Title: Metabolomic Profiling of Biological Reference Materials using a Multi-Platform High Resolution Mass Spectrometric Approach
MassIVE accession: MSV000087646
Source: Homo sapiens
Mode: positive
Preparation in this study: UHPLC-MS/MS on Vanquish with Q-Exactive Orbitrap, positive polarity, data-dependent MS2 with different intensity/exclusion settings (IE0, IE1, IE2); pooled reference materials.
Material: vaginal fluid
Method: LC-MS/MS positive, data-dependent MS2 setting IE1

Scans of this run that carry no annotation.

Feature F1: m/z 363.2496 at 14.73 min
57.0701 (22), 92.0803 (35), 184.0728 (62), 260.2140 (49), 302.2228 (100), 303.2274 (707), 327.2294 (33), 363.2492 (999)

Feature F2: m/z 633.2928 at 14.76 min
74.0966 (10), 92.0818 (11), 184.0740 (18), 339.7326 (8), 422.6595 (11), 434.7758 (9), 525.3204 (27), 559.3586 (11), 561.2905 (43), 561.3633 (49), 579.3057 (31), 595.3016 (45), 597.3203 (407), 615.2768 (11), 633.2899 (999)

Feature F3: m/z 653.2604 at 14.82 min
173.1321 (18), 317.2077 (32), 507.3076 (30), 509.3194 (22), 527.3315 (55), 543.3289 (80), 545.3533 (153), 563.3098 (231), 579.3088 (253), 581.3208 (576), 615.2784 (235), 617.2893 (819), 653.2565 (999)

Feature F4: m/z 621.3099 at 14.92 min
65.0368 (19), 69.0338 (30), 92.0807 (39), 261.0322 (23), 480.1500 (32), 511.3379 (71), 529.3514 (23), 531.3539 (40), 545.3475 (124), 547.3611 (865), 549.3651 (78), 575.3567 (61), 583.3273 (688), 585.3356 (569), 621.3016 (999)

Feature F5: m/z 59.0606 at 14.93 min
53.1852 (20), 59.0606 (999)

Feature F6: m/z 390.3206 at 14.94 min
62.9917 (201), 92.0819 (341), 107.0218 (268), 116.9372 (254), 149.1003 (236), 196.8587 (222), 259.2409 (245), 294.2788 (999), 330.2555 (810), 336.2894 (556), 344.2946 (896), 372.2662 (956)

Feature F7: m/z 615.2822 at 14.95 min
543.3329 (111), 577.2870 (18), 577.3711 (13), 579.3058 (531), 579.3805 (13), 615.2790 (999)

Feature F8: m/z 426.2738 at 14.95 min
60.0446 (45), 83.0855 (22), 184.0729 (26), 291.2682 (22), 326.3055 (107), 368.2680 (21), 368.3154 (489), 390.2976 (999), 426.2744 (65)

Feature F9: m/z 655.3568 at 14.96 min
92.0805 (62), 95.0865 (27), 112.0730 (29), 129.8288 (29), 152.1119 (34), 262.7520 (29), 485.5110 (33), 507.3055 (60), 509.3238 (68), 529.3495 (739), 543.3325 (40), 545.2817 (56), 545.3459 (101), 547.2973 (63), 565.3245 (464), 579.3017 (51), 581.3222 (328), 583.3278 (179), 617.2880 (300), 619.2866 (352), 619.3807 (675), 655.3569 (999)

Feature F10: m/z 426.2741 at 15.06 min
184.0731 (154), 291.7849 (65), 326.3046 (111), 348.2657 (74), 368.3158 (658), 390.2974 (999), 426.2743 (78)

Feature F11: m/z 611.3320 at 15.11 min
63.9279 (40), 67.9221 (23), 67.9253 (53), 75.0836 (19), 174.7854 (24), 255.2324 (97), 256.2352 (54), 283.2627 (269), 284.2664 (190), 311.2931 (43), 312.2991 (78), 529.3499 (618), 529.4255 (40), 565.3251 (352), 575.3550 (798), 606.3713 (32), 611.3320 (999)

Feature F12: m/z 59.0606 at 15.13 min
51.6206 (26), 59.0606 (999)
